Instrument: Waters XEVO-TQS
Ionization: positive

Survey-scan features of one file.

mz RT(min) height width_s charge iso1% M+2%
536.171 8.41 1.2e8 14 - - -
656.402 8.41 1.2e8 88 - - -
656.274 8.41 1.1e8 55 - - -
361.639 8.45 1.3e8 128 - - -
361.767 8.45 1.3e8 128 - - -
361.959 8.45 1.3e8 128 - - -
361.895 8.45 1.3e8 128 - - -
362.856 8.45 1.3e8 135 - - -
362.023 8.45 1.3e8 102 - - -
361.831 8.45 1.3e8 108 - - -
458.895 8.51 1.3e8 12 - - -
458.959 8.51 1.3e8 12 - - -
459.023 8.51 1.3e8 12 - - -
459.087 8.51 1.3e8 12 - - -
459.151 8.51 1.3e8 12 - - -
459.215 8.51 1.3e8 12 - - -
459.279 8.51 1.3e8 12 - - -
459.343 8.51 1.3e8 12 - - -
459.407 8.51 1.3e8 12 - - -
459.471 8.51 1.3e8 12 - - -
360.294 8.55 1.3e8 135 - - -
663.444 8.55 1.2e8 8 - - -
663.316 8.55 1.2e8 8 - - -
663.188 8.55 1.2e8 8 - - -
360.358 8.58 1.3e8 159 - - -
361.575 8.58 1.3e8 128 - - -
360.166 8.62 1.3e8 153 - - -
615.877 8.72 1.3e8 10 - - -
615.749 8.72 1.3e8 8 - - -
615.685 8.72 1.3e8 8 - - -
615.621 8.72 1.3e8 8 - - -
615.557 8.72 1.3e8 8 - - -
615.365 8.72 1.3e8 10 - - -
615.301 8.72 1.3e8 8 - - -
526.951 8.75 1.3e8 8 - - -
527.015 8.75 1.3e8 8 - - -
527.079 8.75 1.3e8 10 - - -
527.144 8.75 1.3e8 8 - - -
527.208 8.75 1.3e8 8 - - -
527.272 8.75 1.3e8 8 - - -
527.976 8.75 1.3e8 8 - - -
528.040 8.75 1.3e8 8 - - -
527.912 8.75 1.3e8 6 - - -
615.493 8.75 1.3e8 8 - - -
615.429 8.75 1.3e8 8 - - -
527.336 8.75 1.3e8 8 - - -
527.400 8.75 1.3e8 8 - - -
527.464 8.75 1.3e8 8 - - -
527.528 8.75 1.3e8 14 - - -
527.592 8.75 1.3e8 8 - - -
527.656 8.75 1.3e8 8 - - -
527.720 8.75 1.3e8 8 - - -
527.784 8.75 1.3e8 8 - - -
527.848 8.75 1.3e8 8 - - -
593.726 8.75 1.3e8 10 - - -
593.598 8.75 1.3e8 10 - - -
593.534 8.75 1.3e8 14 - - -
571.831 8.75 1.3e8 10 - - -
571.767 8.75 1.3e8 12 - - -
571.703 8.75 1.3e8 12 - - -
571.639 8.75 1.3e8 12 - - -
571.575 8.75 1.3e8 12 - - -
571.511 8.75 1.3e8 12 - - -
571.447 8.75 1.3e8 14 - - -
571.383 8.75 1.3e8 12 - - -
571.319 8.75 1.3e8 12 - - -
572.215 8.75 1.3e8 12 - - -
572.087 8.75 1.3e8 10 - - -
572.023 8.75 1.3e8 12 - - -
571.959 8.75 1.3e8 12 - - -
360.102 8.79 1.3e8 159 - - -
640.333 8.82 1.3e8 6 - - -
640.205 8.82 1.3e8 6 - - -
684.635 8.82 1.3e8 6 - - -
684.571 8.82 1.3e8 6 - - -
684.507 8.82 1.3e8 6 - - -
684.443 8.82 1.3e8 6 - - -
684.379 8.82 1.3e8 6 - - -
684.315 8.82 1.3e8 6 - - -
684.251 8.82 1.3e8 6 - - -
552.176 8.82 1.3e8 12 - - -
596.351 8.82 1.3e8 10 - - -
596.287 8.82 1.3e8 10 - - -
596.223 8.82 1.3e8 10 - - -
596.159 8.82 1.3e8 10 - - -
596.095 8.82 1.3e8 10 - - -
360.038 8.82 1.3e8 161 - - -
684.699 8.82 1.3e8 6 - - -
684.187 8.82 1.3e8 6 - - -
640.077 8.82 1.3e8 6 - - -
684.123 8.82 1.3e8 12 - - -
552.048 8.82 1.3e8 10 - - -
596.031 8.82 1.2e8 10 - - -
551.984 8.82 1.1e8 10 - - -
359.718 8.89 1.3e8 159 - - -
360.102 8.96 1.3e8 159 - - -
360.166 8.96 1.3e8 153 - - -
69.256 9.06 1.3e8 51 - - -
147.258 9.09 1.3e8 135 - - -
360.102 9.09 1.3e8 159 - - -
